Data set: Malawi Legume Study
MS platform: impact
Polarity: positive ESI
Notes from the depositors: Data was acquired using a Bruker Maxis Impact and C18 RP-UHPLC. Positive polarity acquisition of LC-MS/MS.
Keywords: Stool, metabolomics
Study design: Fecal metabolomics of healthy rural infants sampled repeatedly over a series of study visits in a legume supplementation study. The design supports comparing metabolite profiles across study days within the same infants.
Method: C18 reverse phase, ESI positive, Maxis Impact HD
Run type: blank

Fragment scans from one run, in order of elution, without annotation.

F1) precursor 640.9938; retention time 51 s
149.0606 46
195.0675 19
205.0515 22
205.9863 14
248.9736 15
272.0828 25
282.0789 28
291.0911 15
291.9478 14
325.2623 14
326.2069 15
334.0972 38
337.1258 14
365.1371 30
376.8647 18
379.8653 15
394.9604 15
404.9863 16
446.8346 14
455.9849 20
459.1390 15
501.9737 19
507.1923 22
508.2616 17
544.9009 15
561.9839 14
602.0217 100
625.1650 16

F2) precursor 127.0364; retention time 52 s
84.0463 4
84.9596 39
84.9955 3
88.8601 5
97.9903 3
101.0583 3
112.9742 2
120.9850 2
127.0386 100

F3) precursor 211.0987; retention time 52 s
97.0259 11
102.9698 8
105.0334 28
106.0372 8
123.1207 9
129.9966 9
143.9953 6
146.9899 11
149.0577 100
150.0620 19
151.0395 7
166.0025 7
169.9371 7
174.0900 9
175.1134 8
176.9733 6
181.0922 9
182.9107 5
192.0730 7
192.1351 5
195.1221 9
200.0603 6
201.0100 8
207.0339 12
209.0661 6

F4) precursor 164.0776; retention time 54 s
92.0577 6
105.0331 100
107.9499 9
117.9622 7
119.0496 7
120.0790 8
124.0684 6
134.0640 6
137.0549 9
145.0270 6
159.0398 8

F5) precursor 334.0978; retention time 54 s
105.0324 6
149.0589 100
150.0611 18
334.0953 2

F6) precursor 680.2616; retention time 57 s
337.1045 55
338.1064 10
339.1076 3
365.1341 100
366.1380 22
367.1291 5

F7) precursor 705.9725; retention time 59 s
83.0638 6
88.1130 6
140.9207 6
163.0662 7
183.9357 8
267.0406 6
269.9474 7
285.0379 9
311.0843 6
338.1068 7
351.9563 7
361.9912 7
365.1369 100
366.1367 12
377.9291 6
407.0546 18
418.0307 8
420.4455 8
457.9794 6
520.0124 7
544.9683 6
561.5608 6
597.9285 6
602.0284 10
622.0219 12
640.9925 9
644.0183 30
658.9910 6

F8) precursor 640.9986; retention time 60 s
149.0588 51
164.8960 12
181.9509 12
205.9866 14
228.9077 14
282.0816 29
284.0851 12
286.9411 15
288.9304 15
309.9568 17
312.9571 16
315.1211 12
325.0928 14
325.1960 18
334.1016 12
337.1111 23
366.1367 14
393.9933 14
432.9701 25
455.9867 14
472.4942 13
485.1156 12
517.9991 16
545.3097 14
562.0107 19
582.0164 13
602.0289 52
640.9949 100

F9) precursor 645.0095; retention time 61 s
149.0581 100
197.0107 7
212.9220 8
215.0190 13
238.8699 8
262.0619 10
283.0717 11
315.1261 23
327.0428 11
332.1473 19
334.0891 7
335.0981 8
335.1790 8
336.9850 8
337.0663 11
337.1042 41
359.1608 11
365.1340 15
376.0605 9
427.0104 8
431.8791 16
497.9944 7
610.0219 11
622.0461 10
637.2036 8
641.5063 15
641.9888 14
645.0181 72

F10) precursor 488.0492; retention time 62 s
105.0375 19
106.0389 21
132.1033 34
149.0368 27
158.0808 27
173.0796 29
178.0838 24
180.9186 22
197.0193 32
215.0223 94
225.9884 17
242.0170 20
260.8121 18
265.9054 22
285.0594 20
294.8994 34
296.9452 17
334.0890 24
337.0840 23
339.1977 19
359.1971 20
392.0856 22
399.0707 21
407.0586 37
449.1176 20
455.1070 23
456.9771 25
488.0492 100

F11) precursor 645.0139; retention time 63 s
149.0578 100
149.9938 16
218.1140 13
247.0832 13
276.2567 13
282.0845 11
285.0523 14
315.1236 30
316.1204 27
328.1979 12
334.0975 23
337.1067 70
342.0817 15
365.1353 15
367.1539 10
417.0917 11
418.0781 17
479.5253 16
488.1200 10
502.8280 13
520.2553 11
550.5082 13
573.0103 12
602.0258 11
613.4870 15
640.0060 11
641.5054 18
645.0071 82

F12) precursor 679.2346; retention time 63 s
337.1047 56
338.1075 12
365.0593 2
365.1361 100
366.1395 27
367.1424 4

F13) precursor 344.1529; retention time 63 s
105.0336 18
106.0366 3
163.0749 100
164.0769 13
239.9977 2

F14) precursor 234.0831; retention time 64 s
106.0352 24
115.0345 18
117.0902 18
162.9818 18
163.0312 12
178.1285 12
197.0124 16
207.0502 14
209.9849 14
234.0808 100

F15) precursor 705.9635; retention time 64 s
210.9589 9
290.9422 14
291.9944 9
329.1106 9
337.0898 15
337.1678 9
339.2471 10
348.1097 16
365.1336 100
366.1392 43
378.9483 8
394.1976 8
407.0508 20
408.0701 20
409.0506 13
415.9096 8
432.9956 8
438.0011 8
481.8007 8
487.7422 8
510.9351 10
534.0632 8
539.0009 10
561.7056 8
602.0334 32
644.0084 52
645.0139 14
646.0179 13

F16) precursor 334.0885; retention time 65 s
105.0346 5
149.0596 100
150.0633 12

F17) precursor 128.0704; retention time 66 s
126.9669 8
127.0221 15
127.0388 100
128.0448 10
128.0688 28

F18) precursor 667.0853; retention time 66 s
245.9352 3
331.9507 2
337.1082 4
373.9702 2
413.9661 2
414.9535 2
415.9657 3
475.9988 4
540.0082 11
622.0283 100
623.0298 13
624.0255 3

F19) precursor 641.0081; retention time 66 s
123.9936 12
149.0594 63
197.0101 19
215.0153 11
263.9393 10
281.0893 10
290.9509 13
324.1447 16
329.9320 10
337.1091 14
338.1060 27
342.0224 11
342.9933 14
366.7867 11
389.9191 12
395.9550 17
444.0469 11
455.1082 13
456.4373 13
458.9666 10
470.0567 10
518.0030 16
548.9515 13
601.9285 11
602.0178 23
603.0183 13
604.0251 12
641.0016 100

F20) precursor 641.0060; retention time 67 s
149.0610 43
185.1085 14
228.0619 15
228.9837 17
272.8907 18
285.0612 13
287.9554 16
315.1320 20
330.9547 17
337.1010 18
386.9734 11
410.9586 13
419.9566 10
452.8227 12
454.2553 12
455.1060 12
455.9819 9
476.0001 23
478.4928 12
562.0193 15
563.5391 12
575.0325 10
582.0009 12
598.4450 12
598.9835 10
602.0162 31
603.0110 16
641.0018 100

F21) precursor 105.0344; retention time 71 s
77.0275 5
105.0345 100

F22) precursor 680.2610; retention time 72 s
337.1026 44
338.1080 11
365.1357 100
366.0811 2
366.1400 15
367.1398 4

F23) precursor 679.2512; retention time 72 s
337.0557 2
337.1053 49
338.1095 9
339.1083 3
365.1359 100
366.1399 29
367.1436 6

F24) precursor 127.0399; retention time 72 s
82.0673 6
84.9588 39
103.9566 4
108.0416 6
120.9845 5
127.0387 100

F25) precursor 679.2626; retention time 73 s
299.0568 2
337.1030 49
338.1061 15
339.1169 3
365.1351 100
366.1386 19
367.1384 3
622.0273 2

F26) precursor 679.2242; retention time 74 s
337.1016 39
338.1061 12
339.1054 2
365.1358 100
366.1359 18
367.1437 3

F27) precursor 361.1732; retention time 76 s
98.0188 3
104.9228 3
105.0332 11
139.1415 4
149.0253 3
149.0582 3
155.0343 3
162.0653 2
163.0741 100
164.0774 16
193.1542 2
210.0247 2
213.0383 2
231.0970 3
268.9989 3
319.1914 2
359.1791 4

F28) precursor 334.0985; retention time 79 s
105.0324 7
106.0370 2
149.0591 100
150.0628 12
334.0951 7

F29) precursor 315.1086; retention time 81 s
105.0327 10
149.0592 100
150.0631 11

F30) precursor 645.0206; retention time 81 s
114.9181 9
149.0599 100
150.0614 18
160.9975 9
184.9553 10
217.0402 8
250.0622 12
273.0701 14
315.1145 27
319.1938 8
323.0197 8
332.1389 8
333.1531 9
337.0995 39
358.8585 9
370.8945 9
410.4362 12
435.2515 11
438.0605 8
447.4992 10
477.3938 8
540.0246 12
546.8235 9
556.0764 8
602.0175 10
622.0191 12
642.9700 12
645.0163 58

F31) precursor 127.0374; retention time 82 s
84.9598 68
85.0670 5
108.0440 11
110.0381 9
116.9774 11
122.9860 7
127.0385 100

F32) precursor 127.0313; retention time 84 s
84.9582 100
111.0441 34
120.9540 30

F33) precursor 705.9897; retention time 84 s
86.0982 9
105.0312 11
195.0921 9
251.0423 7
274.9862 8
316.8094 10
332.9083 9
332.9283 10
338.1150 13
365.1380 100
366.1346 9
391.0491 12
391.0849 8
407.0480 24
424.3157 8
455.9857 8
469.1773 8
475.1207 11
517.9954 8
534.8522 9
561.9904 9
602.0390 10
607.4389 8
611.5101 16
622.0595 11
644.0135 34
685.9636 14
705.9811 56

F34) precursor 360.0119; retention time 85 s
89.0548 2
105.0330 20
149.0549 2
163.0754 100
164.0794 13
191.9627 3
194.9312 2
207.0099 2
211.1116 3
228.9989 2
233.0019 2
254.9883 2
291.9490 3
301.1093 3
310.9370 2
312.0731 2
343.1635 2

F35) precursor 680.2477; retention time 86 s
337.1030 58
338.0763 4
338.1078 15
365.0509 2
365.1343 100
366.1400 23
367.1311 4

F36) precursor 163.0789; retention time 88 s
96.0639 4
105.0340 100
142.9895 4
148.0860 5

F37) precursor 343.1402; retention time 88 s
105.0329 21
163.0748 100
164.0790 13
232.0298 2

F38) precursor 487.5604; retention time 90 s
100.1129 40
105.0314 42
144.0797 57
160.9888 42
165.0522 53
171.0641 53
178.9990 100
183.0261 58
188.0288 42
197.0193 60
207.8788 42
214.0114 55
223.9595 43
276.9736 47
289.0004 58
289.0337 43
306.0292 57
316.1272 43
332.9739 42
334.1005 89
337.0984 43
339.0504 58
371.0662 49
387.0503 53
392.0969 47
412.0264 43
427.1043 49
468.2219 42

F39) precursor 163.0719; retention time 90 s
87.0410 7
105.0079 7
105.0336 65
106.0361 11
122.0390 5
137.0106 7
137.0657 6
151.0198 11
163.0741 100

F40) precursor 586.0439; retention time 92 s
149.0455 8
149.0619 12
204.9742 8
212.9168 12
225.9305 9
237.0577 9
243.9405 8
245.0289 12
262.9306 9
265.9412 8
268.9225 8
269.1361 14
270.9227 9
271.2657 15
337.0967 20
373.9720 9
376.0069 10
401.9177 10
411.9780 8
441.0604 9
442.9500 9
475.9893 11
493.0127 11
501.4637 10
512.9503 15
557.9586 8
558.0185 85
586.0453 100

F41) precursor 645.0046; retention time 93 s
149.0584 100
150.0649 12
306.9923 11
309.9569 13
315.1229 31
315.1663 11
317.0152 23
332.1524 13
337.1030 61
342.0083 10
347.1309 16
372.0815 15
391.9827 10
400.7831 11
405.0750 14
413.9862 13
417.0847 14
425.0500 10
427.9283 14
430.9783 14
459.8636 10
498.2808 12
506.8178 12
522.4678 16
562.0075 17
597.9746 15
623.0110 15
645.0080 70

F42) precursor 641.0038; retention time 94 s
149.0614 58
220.9802 28
238.9698 19
311.9376 25
312.9846 19
315.1254 19
327.1103 43
328.1012 24
334.1108 35
344.8402 20
373.9657 23
396.8289 25
401.7974 18
419.1040 27
442.9702 18
453.8885 21
491.5046 19
517.0472 21
518.0037 23
521.0224 20
531.8856 19
561.9993 23
565.8216 24
582.0177 28
602.0181 100
603.0121 21
621.0546 19
641.0010 100

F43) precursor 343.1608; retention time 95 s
105.0333 21
106.0369 3
157.0123 2
162.1183 3
163.0099 3
163.0742 100
164.0763 12
283.0300 3

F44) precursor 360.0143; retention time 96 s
91.0544 3
105.0310 16
163.0749 100
164.0782 13
165.0214 2
187.9661 4
229.0647 2
242.0360 2
301.0296 2
325.1595 3

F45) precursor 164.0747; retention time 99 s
80.9633 6
95.0502 6
105.0321 100
105.1201 4
106.0347 7
140.9654 8
159.0071 6
164.0745 8

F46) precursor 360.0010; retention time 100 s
104.9294 4
105.0351 27
106.0345 2
136.9946 3
145.0992 3
149.0006 3
149.0545 10
163.0240 2
163.0463 4
163.0744 100
164.0551 4
164.0792 14
169.0866 4
179.0763 2
218.9435 3
241.0555 2
249.9052 3
256.2548 4
313.2032 2
349.0106 3
356.0139 3
357.9026 3
358.0535 4

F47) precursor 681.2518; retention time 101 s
337.1053 51
338.1058 11
365.1355 100
366.1369 35
367.1375 6
622.0273 3

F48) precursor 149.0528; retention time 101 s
77.0414 3
95.0418 3
103.0403 2
105.0047 3
105.0329 100
106.0366 8
122.0197 3
132.0022 3
147.0294 3

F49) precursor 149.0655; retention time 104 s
77.0400 2
92.9859 4
95.0510 12
105.0331 100
106.0332 10
106.9940 2
114.9467 2
120.9016 4
121.9636 5
126.0457 3
130.0875 2
131.9981 5

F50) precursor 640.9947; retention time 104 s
186.9663 12
197.0090 17
250.8363 19
252.0681 14
254.0667 14
295.1685 13
299.1231 13
315.1276 16
326.0699 14
334.0440 16
334.0936 22
337.1067 15
370.9841 12
372.9162 17
382.2747 13
424.9763 12
518.0090 12
554.9302 13
562.0165 13
570.1482 12
570.8381 13
579.0919 13
586.0023 13
602.0304 47
617.9660 12
622.0516 18
625.2106 14
641.0032 100

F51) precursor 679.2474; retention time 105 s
337.0536 3
337.1030 52
338.1050 11
365.1357 100
366.1376 20
367.1377 3
